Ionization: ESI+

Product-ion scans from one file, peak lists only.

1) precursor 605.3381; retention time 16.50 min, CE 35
235.1176:7 279.1439:6 323.1696:6 429.1475:7 430.1494:100 503.3056:5 517.2856:5 559.3334:10 561.3113:7 587.3269:16

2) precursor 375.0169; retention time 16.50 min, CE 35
295.0688:100 296.0721:7 313.0570:17 313.0801:31 314.9707:20 314.9944:36 333.0058:90 334.0090:8 350.9898:7 351.0171:11

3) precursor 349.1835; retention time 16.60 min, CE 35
199.0214:63 287.0729:23 303.0908:20 309.1133:26 326.1475:36 327.1240:39 331.0626:100 331.1899:80 332.0684:29 349.1833:51

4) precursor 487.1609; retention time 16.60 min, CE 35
194.0639:26 269.0984:26 309.1114:31 311.1274:34 337.1077:31 368.1518:28 386.1316:59 386.1633:100 413.1119:44 413.1473:73

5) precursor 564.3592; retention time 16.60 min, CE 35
503.3270:2 547.3021:66 547.3561:100 547.3978:6 548.3050:10 548.3596:14

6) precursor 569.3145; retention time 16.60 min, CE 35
511.1829:89 511.1989:100

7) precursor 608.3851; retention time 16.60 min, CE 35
309.2000:11 353.2284:11 397.2575:9 441.2856:9 503.2792:10 503.3269:14 547.3016:12 547.3563:18 592.3276:71 592.3885:100

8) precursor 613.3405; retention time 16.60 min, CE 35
613.2690:100

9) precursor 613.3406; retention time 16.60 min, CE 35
613.2629:100

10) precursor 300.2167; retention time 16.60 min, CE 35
139.0598:32 171.0410:8 241.0815:100 242.0185:2 242.0462:2

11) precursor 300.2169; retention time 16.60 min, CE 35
111.0798:6 139.0761:33 241.0532:100 242.0095:2

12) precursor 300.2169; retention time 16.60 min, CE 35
139.0686:32 157.0529:4 171.0158:2 241.1017:100 242.0556:8

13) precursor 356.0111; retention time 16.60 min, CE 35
296.0066:4 314.9707:21 314.9943:39 332.9641:5 333.0057:100 333.0272:6 333.9828:4 334.0093:8 350.9898:8 351.0171:14

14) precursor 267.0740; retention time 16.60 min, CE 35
98.0213:13 170.0599:4 192.0419:100 193.0453:8 205.1199:2 249.1105:5

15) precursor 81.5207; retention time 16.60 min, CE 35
56.9651:100 67.5100:19 70.0127:10 76.5154:24 79.0182:57

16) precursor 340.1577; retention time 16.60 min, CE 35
137.0420:66 191.0702:100 192.0736:9 233.0808:59 234.0841:5 253.0793:14 278.1385:18 281.0845:8 299.0792:8 321.1678:6

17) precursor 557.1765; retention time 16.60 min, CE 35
264.0935:10 280.1409:11 306.1216:55 381.1263:61 381.1575:100 382.1611:12 456.1417:14 456.1830:22 482.1190:11 483.1670:12

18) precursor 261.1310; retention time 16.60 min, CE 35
233.0984:63 233.1134:64 237.9005:100 237.9162:100 243.1065:57 243.1207:42 243.1307:43 243.1458:28 255.9103:45 255.9275:46

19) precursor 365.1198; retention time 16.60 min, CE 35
178.0026:17 195.0296:17 212.1199:18 212.1328:42 241.0214:19 241.0372:100 244.0904:19 246.1219:28 319.1002:24 319.1240:44

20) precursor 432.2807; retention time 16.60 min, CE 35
244.0523:4 256.0949:4 257.0796:12 257.1361:5 280.0869:5 375.1989:6 388.1447:22 389.1473:4 415.2538:100 416.2572:14

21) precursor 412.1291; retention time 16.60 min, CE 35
295.0586:24 295.0798:45 309.0887:100 310.1151:35 338.0850:21 338.1111:39 366.1064:25 369.1549:27 384.1475:28 394.0997:45

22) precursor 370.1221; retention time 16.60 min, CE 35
221.1125:3 222.1159:3 269.0630:5 269.0814:22 295.0783:4 322.1649:100 323.1437:7 323.1681:14 324.1019:9 324.1263:8

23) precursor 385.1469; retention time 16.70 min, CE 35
210.1101:23 210.1230:60 283.1308:48 309.0888:37 309.1115:69 310.1150:40 311.0748:24 311.0886:25 311.1040:100 367.1496:28

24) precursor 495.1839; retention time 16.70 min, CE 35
203.0703:6 319.1514:100 319.1875:3 320.1528:16 379.1023:4 437.1128:3

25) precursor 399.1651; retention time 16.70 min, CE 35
159.1168:10 223.0942:100 223.1305:44 339.0657:11 359.0802:13 363.1431:39 380.2426:14 381.1175:11 381.1530:83 391.1214:15

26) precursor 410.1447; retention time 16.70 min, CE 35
171.0805:12 233.1148:10 235.0944:13 235.1312:8 235.1671:12 285.0908:8 339.0859:8 375.1074:100 376.1107:15 386.9108:11

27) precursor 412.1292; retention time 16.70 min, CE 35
295.0588:28 295.0799:54 310.1150:43 338.0851:28 338.1111:50 368.1222:100 369.1551:31 384.1474:35 394.0997:54 394.1324:95

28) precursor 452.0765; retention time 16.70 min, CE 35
275.1616:41 277.0521:21 277.1409:17 319.0626:20 349.0731:38 377.0680:11 393.0632:40 394.0344:100 395.0374:14 435.0723:18

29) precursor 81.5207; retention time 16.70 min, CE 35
56.9651:22 61.0077:12 70.0130:73 79.0174:100

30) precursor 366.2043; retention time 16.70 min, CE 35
133.1032:86 151.1143:100 169.1255:51 205.1034:33 253.1330:18 253.1500:38 289.1077:15 289.1283:29 330.2127:30 330.2377:55

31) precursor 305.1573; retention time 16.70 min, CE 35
137.0597:8 166.0863:13 180.1019:33 203.0703:100 204.0736:32 276.8971:5 287.1256:9 287.1637:7 288.1254:14 305.1571:11

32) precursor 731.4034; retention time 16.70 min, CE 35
731.4029:100

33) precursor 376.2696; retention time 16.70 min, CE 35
151.1482:18 161.1325:45 179.1431:49 189.0433:14 197.1535:16 200.0704:14 281.1750:18 299.1853:19 303.0904:100 321.1010:30

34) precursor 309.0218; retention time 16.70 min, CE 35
249.1120:7 251.0910:7 267.9950:53 286.0056:100 287.0086:7 290.1397:8 291.1215:12 291.1716:12 304.0162:41 309.0216:10

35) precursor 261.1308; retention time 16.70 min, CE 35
186.0548:91 215.1429:14 216.1127:25 219.8976:80 233.1059:37 237.9082:100 243.0768:9 243.1011:52 243.1154:11 243.1378:74

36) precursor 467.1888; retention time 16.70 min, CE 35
273.0982:20 273.1171:40 291.0907:13 291.1076:55 291.1285:100 407.0795:11 409.1633:45 409.1984:74 449.1194:18 449.1584:22

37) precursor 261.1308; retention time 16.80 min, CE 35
159.1167:100 186.0550:5 215.1428:6 216.1129:10 219.8977:15 225.1273:6 233.1059:13 237.9082:20 243.1013:20 243.1377:33

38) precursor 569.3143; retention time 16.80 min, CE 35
511.1142:79 511.1634:100 512.0100:40 551.0694:41

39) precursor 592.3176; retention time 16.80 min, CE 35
207.1271:6 323.1798:20 367.1792:9 411.2372:7 473.2782:12 529.3078:58 530.2600:7 530.3117:10 575.2586:100 576.2614:21

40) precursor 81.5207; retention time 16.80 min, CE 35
56.9650:100 70.0127:3 79.0181:58

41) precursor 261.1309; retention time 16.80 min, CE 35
159.1169:24 216.1130:24 219.8977:89 230.0956:30 233.1064:72 237.9082:100 239.0586:20 243.1012:32 243.1373:52 244.1321:23

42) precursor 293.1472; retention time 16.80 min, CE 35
151.0515:58 152.0355:100 169.0628:90 188.0759:22 235.0884:50 235.1039:53 275.1174:27 275.1461:27 277.1142:42 277.1336:44

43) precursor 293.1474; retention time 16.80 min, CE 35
152.0356:100 169.0536:87 188.0650:37 188.0760:40 235.0887:41 235.1042:42 275.1204:22 275.1464:27 277.1143:44 277.1338:44

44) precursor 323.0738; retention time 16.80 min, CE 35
147.0440:9 181.0143:11 181.0895:12 199.0137:39 199.0256:100 263.1329:7 265.0958:17 265.1141:34 294.8822:8 294.9031:14

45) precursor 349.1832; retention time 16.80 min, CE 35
199.0212:36 287.0725:16 290.1020:16 291.0863:15 309.0213:14 331.0627:75 331.1898:100 332.0711:23 332.1940:16 349.1832:52

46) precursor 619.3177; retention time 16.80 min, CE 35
235.1176:36 279.1438:29 323.1700:40 367.1963:28 411.2224:17 455.2487:11 517.2854:28 561.2491:24 573.3115:100 574.3146:15

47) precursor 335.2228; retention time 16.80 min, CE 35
318.1961:63 318.6977:26 319.1989:9 326.7093:100 327.2110:26

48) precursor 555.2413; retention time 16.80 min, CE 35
496.2180:4 496.2645:10 497.2095:68 497.2562:100 498.2128:9 498.2599:13

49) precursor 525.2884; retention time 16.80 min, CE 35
349.1995:1 438.1179:1 496.1600:1 525.2880:100

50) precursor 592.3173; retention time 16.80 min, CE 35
207.1270:4 323.1798:14 411.2372:5 455.2660:4 529.3077:9 530.2600:4 530.3110:7 575.3161:100 575.3610:6 576.2613:4

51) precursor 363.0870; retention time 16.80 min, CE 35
159.1197:7 203.0974:2 217.0771:2 265.0462:3 283.0576:100 284.0396:3 284.0608:7

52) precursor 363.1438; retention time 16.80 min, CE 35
117.0714:4 159.1196:100 160.1231:8 283.0375:8 283.0576:15 299.1366:4 305.1663:6 317.1240:7 317.1481:13 345.1431:5

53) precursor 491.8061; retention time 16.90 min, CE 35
185.1649:36 213.1598:40 316.1539:40 327.2027:65 385.7296:41 412.2918:40 440.2866:100 441.2896:20 483.2929:44 486.3033:72

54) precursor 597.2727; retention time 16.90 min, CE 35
539.2905:100 539.3315:6

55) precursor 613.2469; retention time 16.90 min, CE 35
511.2291:3 555.2649:100 555.3074:6 556.2124:9 556.2685:13

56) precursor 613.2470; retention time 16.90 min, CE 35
321.1313:5 365.1603:7 423.1703:5 467.1981:6 511.1799:19 511.2296:29 556.2123:100 556.2684:35 569.2160:11 569.2730:17

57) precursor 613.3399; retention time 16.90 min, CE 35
437.1300:43 555.0876:100

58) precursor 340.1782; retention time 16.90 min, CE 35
137.0418:66 191.0702:100 233.0808:51 245.1147:35 298.9167:38 298.9740:49 311.1239:57 316.9843:59 321.1684:34 330.6912:75

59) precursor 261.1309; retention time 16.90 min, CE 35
216.1128:8 217.0839:13 219.8978:20 220.0281:5 237.9083:23 238.0389:7 242.2115:100 243.1014:13 243.1379:9 243.2149:20

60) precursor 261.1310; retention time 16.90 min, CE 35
219.8909:85 219.9047:92 233.0984:48 233.1134:46 237.9006:100 237.9162:100 243.0933:30 243.1082:34 243.1304:35 243.1459:28

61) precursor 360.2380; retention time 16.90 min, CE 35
135.1189:56 153.1300:71 163.1146:18 200.1406:23 218.1519:25 255.1657:28 283.1420:100 302.1771:20 342.1576:21 342.1838:29

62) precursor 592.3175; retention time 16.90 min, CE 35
235.1232:9 279.1516:7 323.1800:11 367.2087:7 473.2779:6 529.3079:7 575.3163:100 575.3611:6 576.2617:8 576.3195:11

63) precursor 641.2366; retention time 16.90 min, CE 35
275.0361:63 279.0890:59 319.0835:67 323.0932:76 323.1174:93 363.1125:100 367.1465:82 411.1399:60 411.1747:99 543.2620:71

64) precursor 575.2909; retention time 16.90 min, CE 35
191.0951:24 323.1798:82 367.1791:33 367.2085:25 411.2371:28 473.2781:24 499.2954:24 529.3076:100 530.2598:31 530.3111:45

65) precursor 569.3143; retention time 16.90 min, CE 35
511.1877:65 511.2359:100 512.2396:8

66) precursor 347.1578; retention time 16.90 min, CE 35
148.0759:10 204.0555:100 205.0394:5 205.0516:13 205.0712:15 222.0789:3 329.1328:9 329.1575:16 330.1173:3 330.1412:6

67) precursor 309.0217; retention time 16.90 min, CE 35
267.9859:100 268.0045:24 281.1067:10 281.1268:12 285.9957:94 291.1119:16 291.1491:10 291.1818:13 304.0052:17 304.0274:16

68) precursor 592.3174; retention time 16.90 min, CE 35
235.1232:26 279.1516:21 323.1555:17 323.1799:32 367.1792:13 367.2086:23 473.2778:20 529.3078:100 576.2614:25 576.3195:36

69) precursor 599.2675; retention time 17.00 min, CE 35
481.2808:4 499.2649:3 540.2405:12 540.2939:18 541.2320:70 541.2861:100 542.2364:9 542.2902:14

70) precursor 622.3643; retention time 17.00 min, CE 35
235.1232:3 279.1516:3 353.2286:2 503.3269:2 517.3074:2 561.3362:3 605.3027:68 605.3659:100 605.4142:6 606.3687:22

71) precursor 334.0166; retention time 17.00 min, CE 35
186.0231:6 269.9816:4 275.1335:4 292.9778:53 294.0019:8 306.0379:5 311.0104:100 312.0135:9 317.1509:4 329.0217:7

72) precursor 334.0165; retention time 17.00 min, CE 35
186.0233:7 292.9778:12 292.9987:100 294.0021:10 306.0380:5 311.0104:95 311.9898:4 312.0135:9 328.9965:5 329.0218:9

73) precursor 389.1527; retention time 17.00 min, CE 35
195.0991:25 223.0951:25 326.0700:43 329.1138:25 344.0792:33 344.1062:54 371.1250:100 371.2098:28 371.2401:46 372.1586:23

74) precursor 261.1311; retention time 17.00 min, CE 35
215.0954:9 216.1129:15 217.1050:6 219.8979:96 233.1061:48 237.9084:100 239.0592:8 243.1011:32 243.1137:10 243.1377:24

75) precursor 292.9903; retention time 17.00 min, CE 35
169.0584:5 234.0071:5 247.0037:15 251.9637:17 265.0144:10 269.9743:85 275.1281:12 276.1205:29 287.9848:73 292.9902:100

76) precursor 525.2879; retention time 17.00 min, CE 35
467.1647:61 467.2072:100 468.2087:7

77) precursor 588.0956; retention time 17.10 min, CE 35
383.0784:21 400.0804:57 401.0886:100 403.1275:14 411.2037:15 412.0627:39 412.1533:20 481.0456:38 508.1388:97 509.1401:14

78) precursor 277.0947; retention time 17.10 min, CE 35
154.0862:25 230.1179:18 241.1220:17 248.1280:100 249.0661:22 249.1315:20 255.0335:16 258.1116:21 259.0839:86 259.1323:78

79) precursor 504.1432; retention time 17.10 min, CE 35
272.9347:5 328.1113:100 328.1537:27 329.0335:5 329.1167:11 334.9353:7 347.0449:6 352.9460:8 486.2227:6 487.0558:18

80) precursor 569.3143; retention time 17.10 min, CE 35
490.1145:24 490.1594:36 511.1874:62 511.2360:100 512.2377:20 525.3084:15

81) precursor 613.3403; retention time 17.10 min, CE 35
437.0033:100 555.2223:99 594.9479:85

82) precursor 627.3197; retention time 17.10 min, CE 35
569.3079:100 570.1760:11

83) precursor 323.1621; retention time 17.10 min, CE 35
150.0939:15 169.1085:14 182.1110:100 183.1246:23 186.1164:18 199.0256:14 314.1667:9 314.6683:11 316.1404:21 316.1641:9

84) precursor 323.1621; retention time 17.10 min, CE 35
150.0940:5 168.0961:6 168.1050:14 169.1085:5 182.1213:100 183.1144:3 183.1246:9 186.1164:8 314.1430:8 314.6683:4

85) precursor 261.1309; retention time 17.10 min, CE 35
216.1132:21 233.1058:14 237.9084:100 238.9874:11 239.0591:14 243.0136:9 243.1012:41 243.1375:26 255.9187:57 257.0694:16

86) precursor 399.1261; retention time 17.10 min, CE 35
223.0852:100 224.0885:7 224.1026:16 289.1120:3 311.2273:2 339.0850:3 339.2604:2 377.0089:5 381.0977:5 381.1291:10

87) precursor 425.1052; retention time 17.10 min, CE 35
199.0136:29 199.0254:71 248.9701:11 248.9866:23 249.0632:100 249.1165:29 249.1526:12 250.0829:16 385.0294:11 403.0414:12

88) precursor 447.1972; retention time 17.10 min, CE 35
271.1726:7 288.0592:7 288.0796:13 318.1909:9 412.1403:10 412.1751:16 429.1408:9 429.1649:100 430.1502:10 430.2060:20

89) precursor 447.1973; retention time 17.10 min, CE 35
253.1612:22 271.1726:34 288.0589:31 288.0796:60 318.1671:19 318.1908:38 412.1399:42 412.1749:68 430.1498:48 430.2054:100

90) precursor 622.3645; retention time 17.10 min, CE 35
235.1232:3 323.1800:4 367.2087:3 411.2374:3 503.3270:3 559.3568:4 561.3362:3 587.3542:5 605.3025:100 606.3689:11

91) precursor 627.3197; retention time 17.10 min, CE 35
569.3393:100 569.3835:5 570.2856:2 570.3428:3

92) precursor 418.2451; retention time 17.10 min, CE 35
305.1860:100 306.1894:12 388.1045:2 400.2344:5 400.2694:4

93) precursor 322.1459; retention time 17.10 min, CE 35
183.0814:64 205.0953:97 225.0937:87 240.1177:59 247.1078:100 249.1234:80 269.1219:59 278.1277:91 293.1518:59 300.1419:63

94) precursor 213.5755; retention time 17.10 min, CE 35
181.0595:2 181.0698:2 193.0567:6 193.0680:6 202.0734:100

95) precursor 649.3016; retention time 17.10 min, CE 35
239.0922:49 283.1205:59 309.1374:33 327.1490:43 353.1660:38 547.2395:67 547.2939:100 605.3022:58 605.3659:81 609.3373:44

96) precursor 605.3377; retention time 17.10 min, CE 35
221.1432:50 265.1714:52 279.1514:81 323.1555:54 323.1797:100 353.2285:56 411.2371:50 559.3565:98 561.3360:95 588.3572:58

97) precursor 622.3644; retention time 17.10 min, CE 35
517.3072:2 559.3567:2 561.3361:3 587.3539:2 605.3658:100 605.4140:6 606.3687:4

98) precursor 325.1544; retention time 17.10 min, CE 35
265.0297:36 265.1125:34 265.1290:28 273.1343:26 283.1213:42 283.1408:88 296.1386:32 296.1603:100 302.9936:33 308.1368:51

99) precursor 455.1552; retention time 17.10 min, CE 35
151.0754:100 278.1749:20 279.0863:13 279.1227:97 279.1569:97 280.0974:9 280.1260:8 280.1598:8 395.0638:17 437.1812:9

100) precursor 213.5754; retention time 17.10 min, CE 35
193.0566:7 193.0679:6 202.0613:89 202.0734:100 211.0791:2
